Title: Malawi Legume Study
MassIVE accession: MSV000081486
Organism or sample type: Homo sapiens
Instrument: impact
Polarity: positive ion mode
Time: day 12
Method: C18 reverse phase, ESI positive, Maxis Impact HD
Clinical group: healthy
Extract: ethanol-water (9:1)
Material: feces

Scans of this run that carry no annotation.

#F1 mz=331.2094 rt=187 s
MZ & Abundance \\
144.101 & 4 \\
149.059 & 79 \\
150.060 & 10 \\
195.054 & 6 \\
231.064 & 6 \\
239.008 & 4 \\
249.097 & 4 \\
267.059 & 5 \\
329.194 & 14 \\
331.210 & 100 \\

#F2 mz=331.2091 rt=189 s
MZ & Abundance \\
105.033 & 2 \\
149.059 & 37 \\
171.104 & 2 \\
201.008 & 2 \\
247.072 & 2 \\
273.169 & 2 \\
282.074 & 2 \\
315.925 & 2 \\
329.191 & 12 \\
331.211 & 100 \\

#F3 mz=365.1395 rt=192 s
MZ & Abundance \\
86.093 & 58 \\
125.994 & 68 \\
128.992 & 100 \\
183.075 & 46 \\
187.929 & 48 \\
201.010 & 78 \\
241.023 & 60 \\
349.193 & 50 \\
358.206 & 50 \\
360.198 & 88 \\

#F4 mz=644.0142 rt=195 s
MZ & Abundance \\
160.992 & 8 \\
193.050 & 9 \\
355.213 & 9 \\
408.213 & 9 \\
440.356 & 8 \\
479.978 & 9 \\
546.968 & 10 \\
622.021 & 12 \\
641.000 & 9 \\
644.017 & 100 \\

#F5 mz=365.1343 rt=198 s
MZ & Abundance \\
143.061 & 15 \\
148.091 & 8 \\
187.066 & 12 \\
226.058 & 8 \\
253.950 & 9 \\
314.912 & 10 \\
317.194 & 9 \\
341.095 & 8 \\
363.123 & 8 \\
365.135 & 100 \\

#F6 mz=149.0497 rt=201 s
MZ & Abundance \\
77.957 & 26 \\
97.008 & 22 \\
104.008 & 31 \\
105.032 & 100 \\
126.066 & 41 \\
132.007 & 32 \\

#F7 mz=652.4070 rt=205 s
MZ & Abundance \\
147.085 & 13 \\
161.131 & 13 \\
232.002 & 9 \\
273.223 & 10 \\
337.069 & 9 \\
337.104 & 100 \\
338.103 & 18 \\
412.319 & 21 \\
443.316 & 21 \\
472.343 & 33 \\

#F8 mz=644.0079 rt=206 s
MZ & Abundance \\
154.020 & 7 \\
184.086 & 6 \\
375.148 & 7 \\
436.471 & 9 \\
499.650 & 8 \\
509.499 & 8 \\
602.058 & 7 \\
623.052 & 9 \\
641.016 & 11 \\
644.013 & 100 \\

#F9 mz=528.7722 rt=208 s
MZ & Abundance \\
97.034 & 7 \\
133.046 & 6 \\
163.059 & 6 \\
196.084 & 5 \\
394.140 & 5 \\
401.936 & 5 \\
443.210 & 5 \\
526.352 & 8 \\
527.212 & 7 \\
528.772 & 100 \\

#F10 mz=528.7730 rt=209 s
MZ & Abundance \\
85.027 & 12 \\
145.051 & 7 \\
163.059 & 5 \\
240.970 & 4 \\
251.041 & 4 \\
394.389 & 4 \\
416.339 & 5 \\
457.202 & 5 \\
526.308 & 5 \\
528.772 & 100 \\

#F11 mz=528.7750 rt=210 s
MZ & Abundance \\
114.099 & 6 \\
158.071 & 6 \\
337.182 & 6 \\
371.278 & 7 \\
410.012 & 6 \\
410.324 & 7 \\
412.395 & 6 \\
416.353 & 15 \\
501.015 & 6 \\
528.770 & 100 \\

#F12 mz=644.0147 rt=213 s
MZ & Abundance \\
199.153 & 8 \\
396.412 & 7 \\
530.975 & 6 \\
538.925 & 6 \\
591.221 & 7 \\
602.029 & 8 \\
622.049 & 10 \\
640.999 & 13 \\
642.369 & 7 \\
644.008 & 100 \\

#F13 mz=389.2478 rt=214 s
MZ & Abundance \\
83.034 & 4 \\
225.151 & 5 \\
285.912 & 4 \\
311.823 & 4 \\
325.230 & 6 \\
326.885 & 4 \\
344.011 & 4 \\
371.259 & 6 \\
387.237 & 36 \\
389.251 & 100 \\

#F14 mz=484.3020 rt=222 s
MZ & Abundance \\
156.073 & 9 \\
185.133 & 8 \\
191.182 & 8 \\
293.227 & 9 \\
310.179 & 8 \\
348.244 & 8 \\
376.230 & 8 \\
466.290 & 9 \\
475.498 & 9 \\
484.305 & 100 \\

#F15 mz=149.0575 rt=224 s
MZ & Abundance \\
84.052 & 4 \\
84.961 & 7 \\
86.045 & 7 \\
105.032 & 16 \\
110.010 & 7 \\
130.007 & 6 \\
132.008 & 10 \\
135.998 & 5 \\
149.059 & 100 \\

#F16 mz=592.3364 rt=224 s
MZ & Abundance \\
164.071 & 2 \\
211.123 & 3 \\
343.166 & 100 \\
344.168 & 19 \\
345.173 & 5 \\
464.216 & 3 \\
466.230 & 4 \\
589.302 & 25 \\
590.306 & 12 \\

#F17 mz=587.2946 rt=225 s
MZ & Abundance \\
164.071 & 6 \\
180.102 & 3 \\
211.125 & 3 \\
225.136 & 3 \\
343.167 & 100 \\
344.167 & 20 \\
464.217 & 3 \\
465.223 & 3 \\
466.230 & 3 \\
587.288 & 8 \\

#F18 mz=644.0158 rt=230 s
MZ & Abundance \\
225.046 & 9 \\
230.146 & 10 \\
231.038 & 9 \\
360.255 & 9 \\
382.159 & 9 \\
463.542 & 9 \\
602.039 & 9 \\
640.900 & 13 \\
641.000 & 18 \\
644.014 & 100 \\

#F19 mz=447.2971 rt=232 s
MZ & Abundance \\
119.088 & 5 \\
269.803 & 5 \\
273.220 & 7 \\
302.113 & 6 \\
303.182 & 5 \\
369.195 & 4 \\
428.310 & 5 \\
430.337 & 6 \\
445.317 & 5 \\
447.293 & 100 \\

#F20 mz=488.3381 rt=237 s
MZ & Abundance \\
253.199 & 22 \\
271.209 & 18 \\
355.267 & 32 \\
374.275 & 16 \\
410.309 & 34 \\
412.328 & 27 \\
428.319 & 71 \\
470.346 & 14 \\
471.330 & 18 \\
488.343 & 100 \\

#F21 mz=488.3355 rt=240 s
MZ & Abundance \\
178.122 & 35 \\
253.195 & 21 \\
271.213 & 18 \\
273.219 & 24 \\
355.264 & 36 \\
381.274 & 23 \\
428.317 & 100 \\
429.318 & 31 \\
430.325 & 46 \\
488.333 & 59 \\

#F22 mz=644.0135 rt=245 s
MZ & Abundance \\
153.061 & 6 \\
328.053 & 6 \\
366.193 & 6 \\
459.023 & 8 \\
517.274 & 6 \\
540.018 & 8 \\
602.017 & 8 \\
626.384 & 7 \\
642.385 & 6 \\
644.007 & 100 \\

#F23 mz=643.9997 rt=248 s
MZ & Abundance \\
204.089 & 78 \\
237.972 & 57 \\
250.170 & 61 \\
346.030 & 98 \\
356.121 & 57 \\
397.260 & 55 \\
416.092 & 57 \\
584.010 & 57 \\
641.003 & 100 \\
641.233 & 57 \\

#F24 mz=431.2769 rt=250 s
MZ & Abundance \\
99.087 & 8 \\
121.093 & 8 \\
130.050 & 9 \\
262.183 & 9 \\
311.246 & 11 \\
379.191 & 10 \\
408.975 & 10 \\
429.308 & 13 \\
429.774 & 8 \\
431.273 & 100 \\

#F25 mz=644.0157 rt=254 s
MZ & Abundance \\
155.144 & 7 \\
177.054 & 7 \\
205.128 & 9 \\
223.930 & 8 \\
231.062 & 9 \\
338.073 & 11 \\
344.155 & 7 \\
361.010 & 8 \\
619.609 & 8 \\
644.008 & 100 \\

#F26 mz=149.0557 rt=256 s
MZ & Abundance \\
82.072 & 4 \\
84.046 & 11 \\
99.008 & 11 \\
105.033 & 20 \\
106.039 & 6 \\
122.018 & 5 \\
149.059 & 100 \\

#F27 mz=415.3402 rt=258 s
MZ & Abundance \\
147.116 & 15 \\
159.119 & 19 \\
163.114 & 19 \\
197.130 & 14 \\
216.972 & 16 \\
253.194 & 17 \\
271.205 & 25 \\
285.038 & 14 \\
396.326 & 16 \\
415.337 & 100 \\

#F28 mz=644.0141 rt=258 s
MZ & Abundance \\
106.035 & 10 \\
177.051 & 11 \\
280.012 & 11 \\
300.137 & 12 \\
302.147 & 10 \\
383.063 & 10 \\
444.004 & 12 \\
565.483 & 12 \\
565.980 & 11 \\
644.014 & 100 \\

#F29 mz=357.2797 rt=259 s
MZ & Abundance \\
133.099 & 7 \\
147.119 & 14 \\
161.129 & 11 \\
175.149 & 8 \\
195.134 & 9 \\
201.162 & 9 \\
245.727 & 8 \\
257.227 & 9 \\
339.240 & 7 \\
357.276 & 100 \\

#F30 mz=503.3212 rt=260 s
MZ & Abundance \\
126.964 & 10 \\
237.056 & 10 \\
299.157 & 11 \\
307.937 & 11 \\
318.237 & 12 \\
413.851 & 11 \\
447.240 & 9 \\
501.304 & 11 \\
501.349 & 13 \\
503.323 & 100 \\

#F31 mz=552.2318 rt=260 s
MZ & Abundance \\
395.234 & 17 \\
413.235 & 48 \\
414.244 & 17 \\
431.252 & 20 \\
493.195 & 25 \\
511.209 & 37 \\
512.206 & 17 \\
529.215 & 100 \\
530.204 & 39 \\
552.226 & 13 \\

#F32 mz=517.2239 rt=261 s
MZ & Abundance \\
140.065 & 11 \\
142.938 & 100 \\
146.036 & 9 \\
181.126 & 9 \\
201.101 & 9 \\
369.020 & 16 \\
381.170 & 9 \\
462.163 & 10 \\
506.278 & 13 \\
517.220 & 42 \\

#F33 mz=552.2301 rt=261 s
MZ & Abundance \\
395.228 & 17 \\
413.232 & 32 \\
414.243 & 7 \\
431.249 & 24 \\
493.186 & 20 \\
511.210 & 34 \\
512.203 & 14 \\
529.213 & 100 \\
530.212 & 27 \\
531.238 & 8 \\

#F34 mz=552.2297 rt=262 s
MZ & Abundance \\
395.227 & 38 \\
413.238 & 59 \\
414.237 & 16 \\
431.248 & 19 \\
493.189 & 24 \\
511.208 & 31 \\
512.207 & 10 \\
529.216 & 100 \\
530.211 & 24 \\
531.221 & 14 \\

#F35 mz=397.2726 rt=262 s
MZ & Abundance \\
107.047 & 11 \\
213.118 & 12 \\
219.137 & 11 \\
244.914 & 9 \\
351.986 & 12 \\
357.275 & 15 \\
367.005 & 9 \\
377.217 & 9 \\
395.231 & 15 \\
397.275 & 100 \\

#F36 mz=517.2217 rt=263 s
MZ & Abundance \\
116.079 & 7 \\
142.939 & 100 \\
201.056 & 12 \\
276.087 & 8 \\
288.949 & 8 \\
399.087 & 9 \\
471.875 & 7 \\
495.999 & 13 \\
499.031 & 9 \\
517.218 & 60 \\

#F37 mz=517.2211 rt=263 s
MZ & Abundance \\
142.937 & 100 \\
144.947 & 10 \\
160.952 & 17 \\
221.984 & 8 \\
337.097 & 8 \\
357.265 & 11 \\
358.284 & 10 \\
374.900 & 9 \\
420.992 & 9 \\
517.221 & 67 \\

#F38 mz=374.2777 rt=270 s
MZ & Abundance \\
131.083 & 6 \\
185.133 & 6 \\
211.146 & 6 \\
213.165 & 6 \\
247.169 & 6 \\
259.170 & 7 \\
261.181 & 7 \\
355.263 & 100 \\
356.269 & 27 \\
374.279 & 17 \\

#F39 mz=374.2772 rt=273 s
MZ & Abundance \\
145.100 & 6 \\
159.117 & 7 \\
213.164 & 7 \\
239.181 & 10 \\
245.153 & 11 \\
273.186 & 5 \\
337.254 & 7 \\
355.264 & 100 \\
356.267 & 29 \\
374.277 & 9 \\

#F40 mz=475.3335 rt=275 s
MZ & Abundance \\
93.073 & 6 \\
163.152 & 7 \\
174.903 & 7 \\
221.152 & 7 \\
247.940 & 6 \\
357.285 & 7 \\
431.845 & 7 \\
459.344 & 6 \\
473.325 & 6 \\
475.340 & 100 \\

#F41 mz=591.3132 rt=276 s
MZ & Abundance \\
164.073 & 13 \\
180.103 & 59 \\
301.152 & 49 \\
303.173 & 33 \\
343.167 & 100 \\
344.169 & 42 \\
464.227 & 18 \\
466.233 & 27 \\
589.301 & 60 \\
591.314 & 62 \\

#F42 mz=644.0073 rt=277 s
MZ & Abundance \\
177.019 & 7 \\
250.935 & 10 \\
436.876 & 9 \\
437.927 & 8 \\
500.998 & 7 \\
503.273 & 8 \\
520.161 & 10 \\
560.745 & 7 \\
641.333 & 8 \\
644.014 & 100 \\

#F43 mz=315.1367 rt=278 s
MZ & Abundance \\
106.075 & 6 \\
122.061 & 8 \\
124.077 & 12 \\
149.059 & 100 \\
150.062 & 9 \\
180.103 & 57 \\
240.057 & 7 \\
258.062 & 7 \\
279.099 & 6 \\
303.167 & 12 \\

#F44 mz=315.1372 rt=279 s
MZ & Abundance \\
105.033 & 10 \\
121.086 & 9 \\
124.075 & 11 \\
149.058 & 100 \\
166.090 & 10 \\
180.102 & 99 \\
222.045 & 13 \\
224.058 & 9 \\
240.052 & 19 \\
303.171 & 24 \\

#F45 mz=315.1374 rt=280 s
MZ & Abundance \\
105.033 & 12 \\
113.055 & 6 \\
122.057 & 11 \\
149.060 & 100 \\
180.103 & 29 \\
222.043 & 14 \\
240.052 & 12 \\
242.065 & 7 \\
302.159 & 7 \\
303.170 & 6 \\

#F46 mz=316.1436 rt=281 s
MZ & Abundance \\
98.986 & 7 \\
149.060 & 100 \\
150.026 & 7 \\
150.054 & 8 \\
180.102 & 49 \\
181.109 & 12 \\
253.092 & 9 \\
254.105 & 8 \\
301.156 & 21 \\
303.176 & 14 \\

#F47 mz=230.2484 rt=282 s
MZ & Abundance \\
149.068 & 9 \\
149.085 & 9 \\
163.185 & 7 \\
179.999 & 6 \\
187.940 & 7 \\
202.894 & 6 \\
206.987 & 7 \\
212.234 & 9 \\
214.114 & 5 \\
230.246 & 100 \\

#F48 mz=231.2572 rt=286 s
MZ & Abundance \\
137.092 & 90 \\
166.169 & 63 \\
172.084 & 70 \\
179.178 & 90 \\
199.069 & 100 \\
212.236 & 93 \\
222.010 & 60 \\

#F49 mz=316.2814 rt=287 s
MZ & Abundance \\
81.070 & 6 \\
105.034 & 10 \\
127.063 & 5 \\
143.076 & 6 \\
149.059 & 100 \\
150.061 & 12 \\
250.253 & 6 \\
250.938 & 5 \\
272.006 & 7 \\
280.262 & 17 \\

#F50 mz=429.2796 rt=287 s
MZ & Abundance \\
131.002 & 9 \\
152.998 & 8 \\
209.072 & 8 \\
238.936 & 9 \\
300.754 & 9 \\
315.125 & 10 \\
322.930 & 11 \\
348.010 & 12 \\
406.226 & 10 \\
429.278 & 100 \\

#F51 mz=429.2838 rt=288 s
MZ & Abundance \\
106.072 & 7 \\
151.072 & 8 \\
179.013 & 8 \\
191.053 & 9 \\
227.166 & 7 \\
314.213 & 8 \\
333.950 & 7 \\
371.204 & 7 \\
413.311 & 16 \\
429.284 & 100 \\

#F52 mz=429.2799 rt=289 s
MZ & Abundance \\
145.105 & 6 \\
180.091 & 6 \\
200.132 & 7 \\
290.913 & 5 \\
365.037 & 9 \\
382.008 & 7 \\
399.079 & 8 \\
407.303 & 6 \\
413.296 & 13 \\
429.283 & 100 \\

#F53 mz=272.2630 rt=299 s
MZ & Abundance \\
140.068 & 6 \\
217.274 & 5 \\
224.233 & 20 \\
236.241 & 14 \\
244.921 & 6 \\
251.080 & 8 \\
254.247 & 100 \\
255.121 & 9 \\
255.252 & 15 \\
272.262 & 13 \\

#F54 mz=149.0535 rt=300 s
MZ & Abundance \\
105.033 & 100 \\
121.029 & 61 \\

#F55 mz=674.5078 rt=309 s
MZ & Abundance \\
117.091 & 58 \\
169.046 & 21 \\
233.178 & 31 \\
291.221 & 32 \\
347.032 & 21 \\
465.333 & 20 \\
471.131 & 21 \\
598.349 & 24 \\
610.605 & 33 \\
674.511 & 100 \\

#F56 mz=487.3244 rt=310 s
MZ & Abundance \\
162.116 & 15 \\
403.203 & 10 \\
431.246 & 18 \\
449.247 & 8 \\
450.236 & 7 \\
465.224 & 8 \\
475.235 & 10 \\
485.258 & 9 \\
485.334 & 9 \\
487.328 & 100 \\

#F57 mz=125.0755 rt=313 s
MZ & Abundance \\
84.947 & 34 \\
84.960 & 100 \\
85.045 & 26 \\
107.064 & 32 \\
120.976 & 26 \\

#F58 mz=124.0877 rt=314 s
MZ & Abundance \\
83.060 & 3 \\
124.088 & 100 \\

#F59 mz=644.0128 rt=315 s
MZ & Abundance \\
149.024 & 8 \\
262.067 & 8 \\
353.158 & 9 \\
364.344 & 9 \\
399.257 & 9 \\
439.989 & 10 \\
441.243 & 9 \\
446.257 & 13 \\
640.991 & 10 \\
644.011 & 100 \\

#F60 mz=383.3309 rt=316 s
MZ & Abundance \\
109.096 & 17 \\
123.115 & 10 \\
127.109 & 12 \\
131.083 & 9 \\
187.149 & 10 \\
255.214 & 15 \\
257.225 & 13 \\
365.322 & 16 \\
366.330 & 17 \\
383.328 & 100 \\
